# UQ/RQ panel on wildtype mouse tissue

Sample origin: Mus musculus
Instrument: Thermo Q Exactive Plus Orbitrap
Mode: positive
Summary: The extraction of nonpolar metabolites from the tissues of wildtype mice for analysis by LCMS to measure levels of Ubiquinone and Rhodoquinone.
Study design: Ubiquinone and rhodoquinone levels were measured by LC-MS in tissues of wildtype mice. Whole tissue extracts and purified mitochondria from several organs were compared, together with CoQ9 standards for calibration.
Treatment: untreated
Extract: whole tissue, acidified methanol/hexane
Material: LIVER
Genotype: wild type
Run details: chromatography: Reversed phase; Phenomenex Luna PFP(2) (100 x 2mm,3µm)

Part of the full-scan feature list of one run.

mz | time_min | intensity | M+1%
781.023 | 9.75 | 2.7e4 | -
820.033 | 9.75 | 2.2e4 | -
717.525 | 9.75 | 1.9e4 | -
774.031 | 9.75 | 1.7e4 | -
824.456 | 9.76 | 4.0e4 | -
784.012 | 9.76 | 2.7e4 | -
720.561 | 9.76 | 2.6e4 | -
847.987 | 9.76 | 2.5e4 | -
990.444 | 9.76 | 2.5e4 | -
641.362 | 9.76 | 2.4e4 | -
755.569 | 9.76 | 1.9e4 | -
836.039 | 9.76 | 4.2e4 | -
900.992 | 9.76 | 3.9e4 | -
850.988 | 9.76 | 4.3e4 | -
917.996 | 9.76 | 2.7e4 | -
969.458 | 9.76 | 2.4e4 | -
843.996 | 9.76 | 2.3e4 | -
951.543 | 9.76 | 3.8e4 | -
782.027 | 9.76 | 3.1e4 | -
823.568 | 9.76 | 2.5e4 | -
840.995 | 9.76 | 2.5e4 | -
795.032 | 9.77 | 4.3e4 | 46
922.499 | 9.77 | 3.6e4 | -
856.445 | 9.77 | 2.9e4 | -
702.534 | 9.77 | 1.7e4 | -
764.293 | 9.77 | 3.8e4 | -
777.534 | 9.77 | 3.7e4 | -
856.578 | 9.77 | 3.1e4 | -
783.996 | 9.77 | 3.1e4 | -
818.033 | 9.77 | 2.8e4 | -
748.575 | 9.77 | 2.8e4 | -
817.549 | 9.77 | 3.9e4 | -
794.022 | 9.77 | 3.3e4 | -
841.465 | 9.77 | 3.0e4 | -
856.001 | 9.77 | 2.1e4 | -
790.021 | 9.77 | 3.8e4 | -
953.481 | 9.77 | 3.2e4 | -
787.036 | 9.77 | 2.5e4 | -
845.528 | 9.78 | 3.8e4 | -
810.033 | 9.78 | 3.0e4 | -
859.992 | 9.78 | 2.7e4 | -
907.987 | 9.78 | 2.4e4 | -
834.021 | 9.78 | 2.0e4 | -
823.580 | 9.78 | 3.4e4 | -
784.008 | 9.78 | 3.3e4 | -
848.021 | 9.78 | 2.0e4 | -
940.472 | 9.78 | 4.3e4 | -
801.682 | 9.78 | 3.5e4 | -
951.511 | 9.78 | 2.4e4 | -
756.906 | 9.78 | 1.8e4 | -
804.039 | 9.78 | 3.5e4 | -
991.381 | 9.78 | 3.5e4 | -
842.541 | 9.78 | 2.9e4 | -
777.545 | 9.78 | 2.5e4 | -
817.047 | 9.78 | 2.2e4 | -
837.041 | 9.78 | 2.2e4 | -
729.559 | 9.78 | 1.7e4 | -
993.410 | 9.79 | 3.4e4 | -
800.647 | 9.79 | 1.9e4 | -
602.521 | 9.79 | 4.1e4 | -
815.708 | 9.79 | 3.4e4 | -
989.409 | 9.79 | 3.2e4 | -
818.444 | 9.79 | 3.1e4 | -
831.559 | 9.79 | 2.8e4 | -
962.444 | 9.79 | 2.2e4 | -
770.425 | 9.79 | 1.7e4 | -
906.470 | 9.79 | 4.1e4 | -
988.472 | 9.79 | 3.9e4 | -
989.393 | 9.79 | 3.2e4 | -
995.434 | 9.79 | 2.2e4 | -
964.473 | 9.79 | 3.7e4 | -
799.663 | 9.79 | 3.4e4 | -
753.556 | 9.79 | 3.2e4 | -
878.987 | 9.79 | 2.8e4 | -
971.431 | 9.79 | 2.7e4 | -
938.466 | 9.79 | 2.6e4 | -
875.984 | 9.79 | 2.5e4 | -
605.547 | 9.80 | 4.3e4 | 39
932.454 | 9.80 | 2.6e4 | -
859.978 | 9.80 | 2.4e4 | -
799.686 | 9.80 | 3.7e4 | -
863.985 | 9.80 | 2.0e4 | -
826.039 | 9.80 | 1.9e4 | -
862.464 | 9.80 | 4.1e4 | -
847.457 | 9.80 | 2.6e4 | -
946.481 | 9.80 | 2.0e4 | -
954.454 | 9.80 | 1.8e4 | -
825.041 | 9.80 | 1.8e4 | -
874.985 | 9.80 | 1.6e4 | -
653.545 | 9.80 | 3.1e4 | -
803.527 | 9.80 | 2.1e4 | -
655.565 | 9.80 | 2.0e4 | -
769.912 | 9.81 | 1.7e4 | -
750.520 | 9.81 | 1.6e4 | -
940.484 | 9.81 | 3.1e4 | -
824.468 | 9.81 | 2.2e4 | -
919.482 | 9.81 | 2.0e4 | -
978.348 | 9.81 | 1.8e4 | -
631.557 | 9.82 | 1.8e4 | -
839.566 | 9.82 | 3.6e4 | -
922.489 | 9.82 | 2.8e4 | -
905.592 | 9.82 | 3.0e4 | -
990.466 | 9.82 | 1.9e4 | -
801.680 | 9.82 | 2.9e4 | -
846.452 | 9.82 | 2.5e4 | -
879.499 | 9.83 | 3.1e4 | -
815.697 | 9.83 | 3.1e4 | -
870.453 | 9.83 | 2.5e4 | -
844.511 | 9.83 | 1.8e4 | -
868.491 | 9.83 | 1.9e4 | -
847.471 | 9.83 | 1.8e4 | -
866.455 | 9.83 | 3.8e4 | -
802.504 | 9.83 | 2.9e4 | -
728.946 | 9.83 | 1.9e4 | -
883.540 | 9.83 | 3.8e4 | -
824.464 | 9.83 | 2.3e4 | -
803.032 | 9.83 | 2.0e4 | -
976.357 | 9.83 | 1.9e4 | -
806.448 | 9.84 | 3.7e4 | -
906.480 | 9.84 | 2.5e4 | -
818.576 | 9.84 | 2.2e4 | -
964.472 | 9.84 | 1.9e4 | -
817.045 | 9.84 | 1.8e4 | -
801.693 | 9.84 | 2.7e4 | -
791.990 | 9.84 | 2.0e4 | -
982.306 | 9.84 | 1.8e4 | -
980.321 | 9.84 | 1.8e4 | -
917.469 | 9.84 | 2.5e4 | -
769.921 | 9.84 | 2.1e4 | -
756.415 | 9.84 | 2.0e4 | -
890.468 | 9.85 | 3.8e4 | -
907.520 | 9.85 | 2.1e4 | -
846.471 | 9.85 | 1.9e4 | -
880.451 | 9.86 | 4.2e4 | -
866.467 | 9.86 | 3.5e4 | -
801.680 | 9.86 | 2.6e4 | -
946.321 | 9.86 | 1.8e4 | -
831.571 | 9.86 | 1.7e4 | -
802.503 | 9.86 | 3.2e4 | -
769.418 | 9.86 | 2.5e4 | -
863.468 | 9.86 | 2.2e4 | -
928.483 | 9.86 | 2.0e4 | -
753.546 | 9.86 | 2.1e4 | -
870.474 | 9.86 | 1.8e4 | -
813.013 | 9.87 | 2.3e4 | -
844.529 | 9.87 | 2.0e4 | -
800.639 | 9.87 | 1.8e4 | -
801.023 | 9.87 | 1.6e4 | -
858.452 | 9.87 | 3.9e4 | -
860.481 | 9.87 | 3.7e4 | 57
892.484 | 9.87 | 1.9e4 | 73
755.908 | 9.87 | 2.2e4 | -
912.567 | 9.87 | 1.9e4 | -
965.480 | 9.87 | 1.6e4 | -
932.460 | 9.87 | 1.6e4 | -
880.436 | 9.87 | 3.9e4 | -
886.543 | 9.88 | 4.0e4 | -
768.913 | 9.88 | 3.2e4 | -
907.496 | 9.88 | 2.9e4 | -
867.473 | 9.88 | 2.5e4 | -
802.491 | 9.89 | 3.6e4 | -
940.474 | 9.89 | 3.0e4 | -
730.550 | 9.89 | 2.0e4 | -
863.483 | 9.89 | 1.7e4 | -
741.956 | 9.89 | 2.6e4 | -
907.508 | 9.89 | 3.2e4 | 81
967.481 | 9.89 | 2.1e4 | -
915.452 | 9.89 | 3.1e4 | 52
923.489 | 9.89 | 2.7e4 | -
857.587 | 9.89 | 1.8e4 | -
928.500 | 9.90 | 1.9e4 | 65
840.555 | 9.90 | 1.9e4 | -
844.522 | 9.90 | 1.7e4 | -
866.456 | 9.90 | 2.8e4 | -
813.028 | 9.90 | 2.1e4 | -
965.466 | 9.90 | 1.7e4 | -
933.443 | 9.90 | 1.6e4 | -
778.559 | 9.90 | 3.0e4 | -
800.643 | 9.90 | 1.9e4 | -
932.459 | 9.90 | 1.7e4 | -
801.515 | 9.90 | 1.6e4 | -
990.472 | 9.90 | 2.5e4 | -
880.447 | 9.91 | 3.5e4 | -
801.682 | 9.91 | 2.5e4 | -
818.428 | 9.91 | 3.4e4 | -
907.493 | 9.91 | 3.0e4 | -
815.027 | 9.91 | 2.4e4 | -
839.550 | 9.91 | 2.3e4 | -
862.494 | 9.91 | 2.2e4 | -
754.557 | 9.92 | 2.1e4 | 37
884.521 | 9.92 | 3.9e4 | -
906.462 | 9.92 | 3.4e4 | -
816.560 | 9.92 | 2.0e4 | -
865.444 | 9.92 | 2.8e4 | -
903.479 | 9.92 | 2.4e4 | -
826.035 | 9.92 | 1.6e4 | -
883.531 | 9.93 | 3.8e4 | -
815.699 | 9.93 | 3.3e4 | -
908.500 | 9.93 | 2.3e4 | -
915.465 | 9.93 | 1.9e4 | -
